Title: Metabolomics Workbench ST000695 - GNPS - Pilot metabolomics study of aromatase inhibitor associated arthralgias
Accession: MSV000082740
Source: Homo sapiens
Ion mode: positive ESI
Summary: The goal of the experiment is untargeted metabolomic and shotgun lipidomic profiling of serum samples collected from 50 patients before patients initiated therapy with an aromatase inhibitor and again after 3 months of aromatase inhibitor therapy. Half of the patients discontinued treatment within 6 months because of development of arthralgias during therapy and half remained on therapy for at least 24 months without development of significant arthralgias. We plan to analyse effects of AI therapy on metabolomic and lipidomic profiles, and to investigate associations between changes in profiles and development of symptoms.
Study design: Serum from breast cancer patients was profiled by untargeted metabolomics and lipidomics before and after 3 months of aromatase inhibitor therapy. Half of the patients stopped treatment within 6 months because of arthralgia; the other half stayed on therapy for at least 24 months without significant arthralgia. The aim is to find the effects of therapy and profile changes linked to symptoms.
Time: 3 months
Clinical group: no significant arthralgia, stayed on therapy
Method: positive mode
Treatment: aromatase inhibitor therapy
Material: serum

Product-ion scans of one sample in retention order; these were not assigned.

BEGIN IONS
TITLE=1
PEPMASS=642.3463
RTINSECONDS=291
625.3214 999
569.2578 134
642.3431 132
513.1910 111
624.3138 107
512.1917 105
511.1907 60
568.2508 55
457.1347 35
456.1319 26
623.3092 26
337.1874 22
567.2531 15
224.0558 13
223.0498 12
336.1814 12
510.1938 12
455.1107 11
225.0543 11
281.1254 11
455.1337 11
END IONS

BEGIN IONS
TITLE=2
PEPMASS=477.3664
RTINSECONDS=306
59.0624 999
417.1547 335
380.3279 206
195.0372 164
445.3636 124
417.3679 96
416.9297 96
279.1116 78
460.3446 75
433.0048 73
335.1740 64
305.0316 61
159.0758 59
416.9557 48
60.0005 27
460.3053 25
417.2021 24
390.9494 23
370.1241 23
217.0215 17
109.1083 12
END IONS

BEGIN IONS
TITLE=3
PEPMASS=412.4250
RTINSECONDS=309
59.0630 999
412.4285 711
395.2471 199
395.2816 157
352.0352 133
100.1121 117
293.0023 106
217.0282 93
311.0125 93
232.9894 80
87.0419 54
175.1307 52
233.0009 36
195.0322 33
101.0949 32
377.2937 31
146.8710 29
395.3838 26
121.1010 26
83.0844 22
395.3579 16
83.0937 14
117.0901 14
END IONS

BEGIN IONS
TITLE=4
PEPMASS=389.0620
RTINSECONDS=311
195.0360 999
116.9683 256
371.0537 213
389.0643 73
134.9787 34
329.0063 19
152.9885 17
END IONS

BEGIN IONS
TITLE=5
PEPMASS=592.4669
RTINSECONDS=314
592.4680 999
522.1033 112
481.0745 105
465.0499 45
104.1080 42
184.0733 27
499.0814 20
575.5080 17
534.3505 13
512.4274 12
425.0173 11
420.4229 11
533.3720 9
512.4059 9
590.6188 8
317.0620 6
557.3927 6
124.9981 5
195.0323 5
END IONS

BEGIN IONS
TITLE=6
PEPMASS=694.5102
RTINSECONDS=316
694.5099 999
492.4672 152
579.5350 117
664.9743 113
492.4865 108
END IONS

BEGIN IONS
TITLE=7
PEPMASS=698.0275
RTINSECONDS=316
638.4513 999
514.4567 886
492.4743 110
146.9801 61
639.4479 38
641.7230 23
515.4688 21
474.4623 20
433.2047 19
360.3231 17
END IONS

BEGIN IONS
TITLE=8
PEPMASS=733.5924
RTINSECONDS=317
675.5401 999
733.5918 295
184.0734 257
675.4984 36
673.3540 16
END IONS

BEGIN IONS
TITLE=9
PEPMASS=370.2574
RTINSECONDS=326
370.2577 999
262.2565 329
162.9462 284
361.2561 226
353.3380 167
240.0277 98
180.9565 60
325.3412 46
118.9166 42
353.3099 24
85.0629 12
END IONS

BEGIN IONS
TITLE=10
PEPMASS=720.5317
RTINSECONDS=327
720.5331 999
621.3419 711
500.4745 148
518.4914 123
184.0708 93
313.1608 32
229.1053 27
680.4307 16
END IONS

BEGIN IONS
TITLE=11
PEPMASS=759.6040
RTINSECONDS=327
701.5568 999
184.0730 293
END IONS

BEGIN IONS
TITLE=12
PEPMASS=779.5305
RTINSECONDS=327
779.5357 999
184.0739 152
683.2767 32
719.2924 21
185.0765 21
262.0513 19
719.3450 18
585.1788 16
371.1068 14
723.5253 13
373.0879 13
358.0745 13
431.0683 12
777.0708 12
357.0735 11
719.2706 11
685.2637 11
356.0675 8
448.1145 7
585.2026 7
719.3127 7
344.0063 6
268.9908 5
446.1404 5
244.0347 5
END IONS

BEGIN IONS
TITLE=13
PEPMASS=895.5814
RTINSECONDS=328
701.5576 999
184.0721 170
895.5835 152
685.2471 18
723.5291 17
723.5468 14
724.5364 11
END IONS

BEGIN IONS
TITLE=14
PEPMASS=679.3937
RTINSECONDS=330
184.0736 999
59.0632 611
621.3401 410
185.0765 196
END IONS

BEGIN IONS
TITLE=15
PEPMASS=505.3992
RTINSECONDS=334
505.3991 999
59.0631 637
470.3608 39
470.3786 36
59.0873 25
503.7733 24
445.0514 23
488.3322 18
195.0350 15
117.0363 15
444.9918 11
END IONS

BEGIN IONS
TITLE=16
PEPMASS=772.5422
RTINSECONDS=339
772.5475 999
712.5413 135
184.0728 128
653.4565 26
528.4738 12
711.5504 10
770.0394 6
END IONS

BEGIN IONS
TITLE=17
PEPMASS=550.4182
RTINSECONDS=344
550.4238 999
378.4102 141
396.4243 129
532.4214 113
532.3936 43
221.0879 35
378.4372 21
END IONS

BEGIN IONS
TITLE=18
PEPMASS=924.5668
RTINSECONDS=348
730.5354 999
924.5751 375
184.0738 111
730.5938 21
826.5513 19
END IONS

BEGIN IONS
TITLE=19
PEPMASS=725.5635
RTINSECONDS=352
725.5528 999
666.4814 298
542.4879 199
59.0627 12
195.0341 8
END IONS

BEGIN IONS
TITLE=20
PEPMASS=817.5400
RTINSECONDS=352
817.5402 999
219.1743 476
744.4579 134
179.1058 95
759.5587 41
688.3915 34
632.3325 31
800.5097 25
235.1666 23
814.9149 23
184.0694 19
470.2226 19
758.5857 15
576.2658 14
203.1443 11
576.2848 10
526.2872 10
526.2978 10
195.0410 9
520.2231 9
800.5547 9
163.0758 8
632.3541 8
END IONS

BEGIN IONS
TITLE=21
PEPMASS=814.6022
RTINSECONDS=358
756.5524 999
814.6043 163
184.0729 107
END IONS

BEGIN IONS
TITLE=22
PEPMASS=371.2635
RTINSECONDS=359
371.2684 999
362.2650 383
195.0363 167
162.9430 149
264.2706 124
180.9578 90
310.9875 84
118.9187 78
268.2637 70
129.0581 65
116.9669 62
162.9517 55
195.0459 51
184.0723 39
354.3780 36
268.2802 31
88.9386 18
329.0129 17
258.0434 15
79.0525 8
END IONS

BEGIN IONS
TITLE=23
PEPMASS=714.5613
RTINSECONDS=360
703.5744 999
714.5515 360
184.0728 340
542.4883 240
666.4695 237
666.4915 148
573.4779 103
573.5032 46
520.5096 41
184.0935 37
502.4969 32
520.5193 25
86.0983 15
185.0943 15
330.0338 13
END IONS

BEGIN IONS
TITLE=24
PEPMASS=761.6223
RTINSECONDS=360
703.5729 999
184.0735 245
761.6165 162
END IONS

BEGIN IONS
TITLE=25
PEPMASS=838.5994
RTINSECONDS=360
780.5511 999
838.6047 191
184.0731 110
END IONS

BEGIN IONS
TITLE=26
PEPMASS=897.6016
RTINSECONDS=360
703.5726 999
897.5997 160
184.0732 155
685.5590 10
END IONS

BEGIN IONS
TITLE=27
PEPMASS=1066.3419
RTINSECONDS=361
703.5698 999
1066.3412 594
725.5564 575
704.5754 490
726.5638 277
184.0731 220
666.4816 126
543.4967 56
667.4946 34
1006.4833 34
704.6185 14
666.4413 14
END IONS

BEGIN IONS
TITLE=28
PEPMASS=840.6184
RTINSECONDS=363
782.5670 999
840.6177 218
184.0733 103
781.5531 11
END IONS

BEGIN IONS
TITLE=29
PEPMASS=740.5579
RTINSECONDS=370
740.5497 999
599.5019 154
184.0737 148
59.0635 11
729.5882 9
END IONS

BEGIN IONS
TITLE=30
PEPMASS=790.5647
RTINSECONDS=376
732.5510 999
184.0735 200
369.3498 46
756.5500 42
757.5519 32
404.3882 18
649.5217 13
END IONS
